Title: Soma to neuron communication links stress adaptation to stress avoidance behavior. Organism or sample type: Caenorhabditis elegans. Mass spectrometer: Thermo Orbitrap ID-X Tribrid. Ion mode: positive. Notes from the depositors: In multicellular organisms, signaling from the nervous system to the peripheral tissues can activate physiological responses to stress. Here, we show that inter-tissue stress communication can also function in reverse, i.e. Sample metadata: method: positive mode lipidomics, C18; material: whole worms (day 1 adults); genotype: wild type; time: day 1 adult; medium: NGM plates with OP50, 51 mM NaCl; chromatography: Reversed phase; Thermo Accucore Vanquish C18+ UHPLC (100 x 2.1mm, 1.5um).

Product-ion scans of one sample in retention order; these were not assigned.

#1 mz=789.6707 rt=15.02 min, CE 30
mz,intensity
184.0732,999
185.0765,82
86.0963,31

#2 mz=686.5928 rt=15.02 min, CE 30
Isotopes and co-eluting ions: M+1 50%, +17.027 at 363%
mz,intensity
364.3816,999
97.9226,994
142.9521,930
82.0818,906
587.5410,869
151.0860,833
111.1483,814
170.9044,797
390.6634,796
632.6251,794

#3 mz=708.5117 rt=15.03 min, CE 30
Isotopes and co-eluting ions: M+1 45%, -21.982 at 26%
mz,intensity
551.3285,999
495.2652,827
607.3895,759
663.4555,419
552.3304,108
608.4010,100
450.3749,97
469.2131,86

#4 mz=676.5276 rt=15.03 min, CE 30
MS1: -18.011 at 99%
mz,intensity
285.2432,999
300.1079,234
128.6023,228
123.8210,217
160.4662,211

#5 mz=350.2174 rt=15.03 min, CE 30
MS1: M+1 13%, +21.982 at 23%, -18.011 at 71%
mz,intensity
82.8237,999
51.0271,907
58.5608,822

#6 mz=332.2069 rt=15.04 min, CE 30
mz,intensity
99.0441,999
161.8244,841
268.0471,782
308.0882,772

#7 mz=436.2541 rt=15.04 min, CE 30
mz,intensity
149.0228,999
124.1310,166
250.2714,166
133.9865,152
66.0743,142

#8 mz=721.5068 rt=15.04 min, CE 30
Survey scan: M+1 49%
mz,intensity
580.5387,999
103.9198,757
167.8694,734
180.0594,708
143.0144,705
259.8180,673

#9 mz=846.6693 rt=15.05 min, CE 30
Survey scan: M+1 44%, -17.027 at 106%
mz,intensity
184.0733,999
619.5562,458
591.5360,316
618.5531,246
170.0587,115
285.1281,100
100.0856,94

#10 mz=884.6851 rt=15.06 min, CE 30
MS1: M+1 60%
mz,intensity
184.0731,999
826.6316,62
283.2598,20

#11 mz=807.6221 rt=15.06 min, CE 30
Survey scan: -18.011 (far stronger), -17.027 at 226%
mz,intensity
184.0732,999
667.5635,94
288.8329,67
194.7831,62
218.2024,54

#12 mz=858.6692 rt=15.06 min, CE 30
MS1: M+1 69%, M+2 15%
mz,intensity
184.0732,999
800.6204,92
354.0768,67
377.0002,66
636.4251,57
184.9446,54
375.4539,53

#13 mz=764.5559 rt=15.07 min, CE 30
mz,intensity
184.0732,999
185.0764,212
102.1272,205
359.2589,112
186.0776,90
406.3063,63
86.0963,44
333.7682,39

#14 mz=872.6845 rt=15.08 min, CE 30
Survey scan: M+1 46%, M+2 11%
mz,intensity
184.0732,999
617.5502,113
814.6328,103
184.0522,38
124.0574,23
728.0305,23
689.5417,21
711.3287,21

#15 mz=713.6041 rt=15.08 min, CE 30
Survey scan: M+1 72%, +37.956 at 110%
mz,intensity
106.5704,999
200.5027,861
107.1671,850
147.7030,849
113.4038,828
168.0026,807

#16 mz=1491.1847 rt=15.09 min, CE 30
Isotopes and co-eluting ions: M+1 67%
mz,intensity
184.0731,999
617.5538,86
591.5366,78
592.5415,49
1220.0322,43
445.9889,38
543.6216,38
245.1561,35

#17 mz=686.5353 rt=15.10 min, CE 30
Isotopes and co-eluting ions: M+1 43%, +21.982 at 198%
mz,intensity
405.7386,999
119.0845,966
201.1644,882

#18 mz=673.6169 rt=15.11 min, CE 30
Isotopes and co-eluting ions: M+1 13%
mz,intensity
113.0596,999
109.1008,970
95.0851,832
83.0853,623
97.1010,622
125.1585,543
316.6627,499
267.1230,475

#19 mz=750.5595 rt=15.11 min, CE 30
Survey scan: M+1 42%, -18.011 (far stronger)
mz,intensity
88.1120,999
707.4929,96
164.0090,63
104.8961,51

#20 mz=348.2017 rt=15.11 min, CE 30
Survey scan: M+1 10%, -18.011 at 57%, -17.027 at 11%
mz,intensity
169.0855,999
103.8282,588
171.4832,547
122.4269,543

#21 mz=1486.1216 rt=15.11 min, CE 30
mz,intensity
591.5366,999
613.5550,899
184.0746,444
596.6494,404
288.8856,338
1439.1765,338
1089.9833,336

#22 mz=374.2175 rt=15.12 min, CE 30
mz,intensity
88.1121,999
287.0406,512
100.9243,476
169.0872,467
135.1779,459

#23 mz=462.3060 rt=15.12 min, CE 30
mz,intensity
145.0588,999
99.0441,919
430.8606,780
285.6992,758
74.0808,735
302.6945,711

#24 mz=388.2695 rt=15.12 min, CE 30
mz,intensity
88.1119,999
119.1257,250
132.9572,243
170.1107,234

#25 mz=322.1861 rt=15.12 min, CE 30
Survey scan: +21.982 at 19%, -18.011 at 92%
mz,intensity
274.0043,999
101.2640,866
51.1873,809
248.5357,797

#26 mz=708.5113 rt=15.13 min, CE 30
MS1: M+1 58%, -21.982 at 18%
mz,intensity
551.3295,999
607.3907,828
495.2639,765
663.4521,705
608.3961,192
552.3318,150
664.4566,100
501.2502,77

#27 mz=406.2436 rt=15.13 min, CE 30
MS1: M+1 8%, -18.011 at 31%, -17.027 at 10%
mz,intensity
240.6270,999
322.2766,954
163.3600,814
51.6974,782
53.0991,766

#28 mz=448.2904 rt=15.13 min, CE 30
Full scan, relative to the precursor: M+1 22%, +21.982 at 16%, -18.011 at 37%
mz,intensity
88.1118,999
99.0440,339
59.0603,277
59.0490,241

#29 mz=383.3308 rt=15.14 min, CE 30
mz,intensity
383.3299,999
241.0249,161
102.1278,156
61.4339,139
185.6721,135
96.6825,134

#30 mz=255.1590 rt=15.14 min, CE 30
mz,intensity
237.1820,999
66.0234,888
75.5125,819
80.6163,783
163.0293,771

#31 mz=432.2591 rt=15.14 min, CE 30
mz,intensity
88.1121,999
99.4000,351
87.9679,347
134.6412,343
149.6387,339
96.4113,320
383.2190,319
73.7141,313
76.1628,313
78.3063,309

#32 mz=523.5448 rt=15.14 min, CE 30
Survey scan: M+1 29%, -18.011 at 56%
mz,intensity
61.6797,999
95.2960,998
55.8080,927
105.5684,871
431.0331,853

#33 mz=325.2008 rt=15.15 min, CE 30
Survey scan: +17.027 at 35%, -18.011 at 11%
mz,intensity
121.1012,999
290.4590,857
109.8522,827
67.3040,815
71.3764,727
167.7156,718

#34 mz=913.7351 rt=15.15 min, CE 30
mz,intensity
184.0729,999
352.9224,723
481.3128,722
154.0984,596
136.0107,567

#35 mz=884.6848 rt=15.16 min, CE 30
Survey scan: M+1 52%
mz,intensity
184.0731,999
826.6288,50
126.1101,25
101.1410,23

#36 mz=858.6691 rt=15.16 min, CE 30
mz,intensity
184.0733,999
249.1976,98
655.4620,93
157.8085,84

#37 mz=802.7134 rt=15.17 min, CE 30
mz,intensity
184.0732,999
185.0764,224
186.0779,109
86.0966,24

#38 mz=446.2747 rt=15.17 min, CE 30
mz,intensity
88.1122,999
114.5121,378
414.2050,376
96.3668,339
75.7930,329

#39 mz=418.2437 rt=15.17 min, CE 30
mz,intensity
88.1121,999
266.2121,741
67.4745,649
77.1066,613

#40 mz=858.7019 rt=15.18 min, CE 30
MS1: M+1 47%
mz,intensity
184.0732,999
492.6630,122
178.8127,107
699.0319,102

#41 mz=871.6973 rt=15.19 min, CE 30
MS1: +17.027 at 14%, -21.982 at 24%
mz,intensity
184.0726,999
617.5493,156
103.0244,88

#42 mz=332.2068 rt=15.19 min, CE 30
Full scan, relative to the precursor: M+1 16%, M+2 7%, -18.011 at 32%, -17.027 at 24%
mz,intensity
72.5937,999
328.5827,941
94.5171,927

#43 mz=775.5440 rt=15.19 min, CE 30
mz,intensity
184.0731,999
185.0766,196
186.0774,129
732.5011,77
164.0087,65
634.5256,58
120.9664,54
775.5486,33
86.0965,24

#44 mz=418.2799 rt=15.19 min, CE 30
mz,intensity
88.1117,999
155.4644,464
55.1438,454

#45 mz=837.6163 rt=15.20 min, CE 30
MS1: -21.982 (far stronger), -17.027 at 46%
mz,intensity
184.0732,999
146.9816,90
654.5599,69
837.6205,50
778.5474,38
632.5745,26
124.9998,22
653.5556,20

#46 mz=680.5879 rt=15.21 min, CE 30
mz,intensity
680.5878,999
551.3278,90
495.2668,79
607.3962,73

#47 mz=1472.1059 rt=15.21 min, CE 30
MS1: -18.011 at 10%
mz,intensity
579.5345,999
361.2745,329
589.5590,99
392.2883,94

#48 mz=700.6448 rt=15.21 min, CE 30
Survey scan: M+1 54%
mz,intensity
113.0599,999
370.0580,622
152.6454,587
108.0526,522
75.5844,468

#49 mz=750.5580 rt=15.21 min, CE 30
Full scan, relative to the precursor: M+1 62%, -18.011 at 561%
mz,intensity
88.1119,999
122.1679,92
428.3715,84
89.8342,81
577.9423,75

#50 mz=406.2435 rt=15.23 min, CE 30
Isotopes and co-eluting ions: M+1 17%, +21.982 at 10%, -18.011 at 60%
mz,intensity
227.9982,999
284.1363,919
224.8975,864
86.9882,820

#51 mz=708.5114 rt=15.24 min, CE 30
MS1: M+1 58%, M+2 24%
mz,intensity
495.2645,999
551.3276,810
607.3927,632
663.4526,386
183.8347,185
79.9142,160
564.1956,157

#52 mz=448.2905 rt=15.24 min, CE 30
mz,intensity
88.1118,999
125.1213,553
97.9043,542
260.9837,501
346.0689,484
352.1286,480

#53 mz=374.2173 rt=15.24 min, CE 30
mz,intensity
70.4048,999
66.9203,976
52.0941,957
203.2646,887
52.2420,859
52.1073,849

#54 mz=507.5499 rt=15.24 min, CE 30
mz,intensity
112.1471,999
70.9735,990
59.0605,972
151.8362,855

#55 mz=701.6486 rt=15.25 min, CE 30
mz,intensity
311.2590,999
89.0598,330
208.2263,288

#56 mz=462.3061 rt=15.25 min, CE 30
mz,intensity
399.6214,999
74.7925,973
118.9097,947
194.2327,914

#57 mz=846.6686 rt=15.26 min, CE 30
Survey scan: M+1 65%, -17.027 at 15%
mz,intensity
184.0731,999
788.6157,86

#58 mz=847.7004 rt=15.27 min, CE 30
mz,intensity
184.0731,999
185.0771,77
789.6211,64
184.0520,39

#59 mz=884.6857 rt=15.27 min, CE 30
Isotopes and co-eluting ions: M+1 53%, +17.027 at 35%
mz,intensity
184.0734,999
124.3523,119
134.5038,114
155.9621,110
485.6070,105
373.5888,102

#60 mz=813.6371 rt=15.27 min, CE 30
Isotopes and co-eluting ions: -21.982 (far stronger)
mz,intensity
184.0732,999
86.0962,34
630.5720,21

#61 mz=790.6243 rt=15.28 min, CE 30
mz,intensity
184.0733,999
185.0765,119
86.0962,28

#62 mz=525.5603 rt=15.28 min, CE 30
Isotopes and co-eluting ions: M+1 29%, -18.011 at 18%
mz,intensity
89.0594,999
133.0856,872
136.5336,344
178.5457,341

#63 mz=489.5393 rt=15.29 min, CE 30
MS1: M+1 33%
mz,intensity
97.1010,999
268.9278,525
111.1175,519
264.7997,508

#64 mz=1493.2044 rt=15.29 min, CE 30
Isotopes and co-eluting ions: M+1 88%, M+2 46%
mz,intensity
184.0732,999
185.0774,81
1341.1750,54
1413.8939,47
572.5776,40
693.4954,38
368.3500,36

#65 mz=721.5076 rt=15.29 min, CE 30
mz,intensity
580.5392,999
579.5390,176
95.0856,148
97.1004,107
614.8470,86
119.1212,85

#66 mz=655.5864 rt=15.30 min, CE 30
mz,intensity
113.0598,999
97.2786,614
79.7326,563
161.8244,560
164.4983,521
89.8401,517

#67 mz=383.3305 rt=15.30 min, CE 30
mz,intensity
383.3299,999
88.3073,282
135.4597,257
54.3637,250
82.3104,242
75.2667,238

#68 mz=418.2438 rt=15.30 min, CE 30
mz,intensity
59.8846,999
87.3312,935
60.2357,924
115.7992,899
67.5139,894
75.6649,884
249.0351,862

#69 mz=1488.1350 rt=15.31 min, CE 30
mz,intensity
617.5485,999
589.5556,682
184.0738,128
618.5528,109
265.8228,73

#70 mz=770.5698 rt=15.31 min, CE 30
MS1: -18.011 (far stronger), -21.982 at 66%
mz,intensity
184.0732,999
629.5507,343
630.5628,72

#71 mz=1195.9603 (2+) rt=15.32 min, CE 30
mz,intensity
184.0729,999
752.5517,197
812.6265,188
2329.6941,179
811.6351,172
1129.8101,166
240.0894,162
329.5093,143
568.2817,136
886.7183,132

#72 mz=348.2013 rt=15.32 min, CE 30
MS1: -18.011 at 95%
mz,intensity
255.8289,999
76.2087,996
86.3059,989
213.2168,972
176.9872,963

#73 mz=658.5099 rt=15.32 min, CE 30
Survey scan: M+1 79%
mz,intensity
89.0596,999
133.0860,998
300.1341,345
310.1118,281

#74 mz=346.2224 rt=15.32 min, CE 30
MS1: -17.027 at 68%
mz,intensity
78.9731,999
52.5400,967
74.4254,864
68.8380,848

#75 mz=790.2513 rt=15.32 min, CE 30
mz,intensity
184.0733,999
185.0764,60
86.0962,25

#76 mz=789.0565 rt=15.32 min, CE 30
mz,intensity
184.0733,999
86.0962,24

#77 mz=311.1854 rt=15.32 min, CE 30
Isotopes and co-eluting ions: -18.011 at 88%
mz,intensity
155.5432,999
166.6250,902
84.2907,880
79.7031,852
69.4353,838
268.6017,832
268.3380,818
219.6448,757
238.4413,748

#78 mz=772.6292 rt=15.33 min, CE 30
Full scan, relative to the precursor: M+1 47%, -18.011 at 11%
mz,intensity
184.0731,999
250.2527,453
574.5552,131
238.2527,84
236.2368,77
592.5667,51
562.5540,44
268.2637,43
589.5143,35
185.0764,34

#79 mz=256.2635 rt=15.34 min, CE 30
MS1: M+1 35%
mz,intensity
256.2626,999
118.4003,178

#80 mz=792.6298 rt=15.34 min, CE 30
mz,intensity
184.0731,999
185.0765,330
186.0776,216
86.0963,41
187.0807,26
124.9996,23

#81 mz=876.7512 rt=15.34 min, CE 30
mz,intensity
184.0739,999
488.9721,550
702.0972,411
487.1508,373
456.2370,358
371.9651,340

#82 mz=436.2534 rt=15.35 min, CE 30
mz,intensity
149.0229,999
58.8268,614
73.4759,591
392.7709,578
58.9881,521

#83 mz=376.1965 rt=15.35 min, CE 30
mz,intensity
52.1234,999
77.2539,887

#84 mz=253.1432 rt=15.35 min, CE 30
mz,intensity
72.0430,999
115.0732,960
65.2215,924
107.1846,891
95.3309,808

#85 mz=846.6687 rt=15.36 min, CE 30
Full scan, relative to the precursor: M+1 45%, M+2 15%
mz,intensity
184.0732,999
788.6141,80

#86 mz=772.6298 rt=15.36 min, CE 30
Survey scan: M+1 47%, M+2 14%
mz,intensity
184.0731,999
185.0771,131
250.2547,104
251.2555,96
576.5650,51
236.2366,41
86.0964,40
238.2526,37
605.5552,32
96.0247,24

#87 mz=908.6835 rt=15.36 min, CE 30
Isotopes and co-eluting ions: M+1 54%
mz,intensity
184.0732,999
354.0974,82
106.9648,80
117.9489,74

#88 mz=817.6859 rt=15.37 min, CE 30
mz,intensity
184.0730,999
185.0767,246
186.0776,143
86.0961,38
574.5574,38
250.2528,31
727.2417,25
213.0637,23

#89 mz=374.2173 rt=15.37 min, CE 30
mz,intensity
122.3880,999
169.0843,930
225.6947,844
52.0823,820
157.1774,816

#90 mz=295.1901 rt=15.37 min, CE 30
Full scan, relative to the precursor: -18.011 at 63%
mz,intensity
248.9731,999
89.5287,902
219.5470,778
51.4679,777
101.6967,726
126.6365,718
192.3906,714

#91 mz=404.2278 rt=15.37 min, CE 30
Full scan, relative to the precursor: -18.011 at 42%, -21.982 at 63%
mz,intensity
251.4338,999
219.6250,889
69.5547,809

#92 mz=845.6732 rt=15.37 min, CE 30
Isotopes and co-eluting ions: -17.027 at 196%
mz,intensity
184.0731,999
788.6158,98
184.0524,55
617.5487,52
758.4062,25

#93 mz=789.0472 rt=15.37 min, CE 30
mz,intensity
184.0733,999
86.0963,25
185.0764,20

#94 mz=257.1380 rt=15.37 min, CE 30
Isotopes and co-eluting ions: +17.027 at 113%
mz,intensity
70.0991,999
179.5404,907
101.5870,895
73.0358,884

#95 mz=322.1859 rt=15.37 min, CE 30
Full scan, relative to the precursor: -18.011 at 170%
mz,intensity
254.2385,999
73.9441,975
197.4298,890
66.5220,858
52.2874,828

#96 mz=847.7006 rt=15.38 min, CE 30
mz,intensity
184.0731,999
185.0767,100
789.6358,64

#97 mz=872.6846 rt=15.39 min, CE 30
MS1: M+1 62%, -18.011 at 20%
mz,intensity
184.0729,999
689.5435,236
146.9820,118
814.6454,67
813.5275,48
689.4205,40
604.4573,39
790.3751,37
475.0939,34

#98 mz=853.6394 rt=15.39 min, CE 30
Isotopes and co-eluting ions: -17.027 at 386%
mz,intensity
184.0732,999
185.0771,188
186.0782,101
94.0186,43
849.0344,38
320.6994,37

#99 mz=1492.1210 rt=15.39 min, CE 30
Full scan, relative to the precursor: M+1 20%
mz,intensity
184.0731,999
618.5577,149
592.5394,112
591.5353,112
619.5554,70
617.5494,65
788.6086,64
593.5471,49
740.9583,38
509.8282,37

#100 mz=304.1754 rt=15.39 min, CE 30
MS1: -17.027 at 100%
mz,intensity
97.9638,999
101.1276,986
117.9687,982
295.0708,960
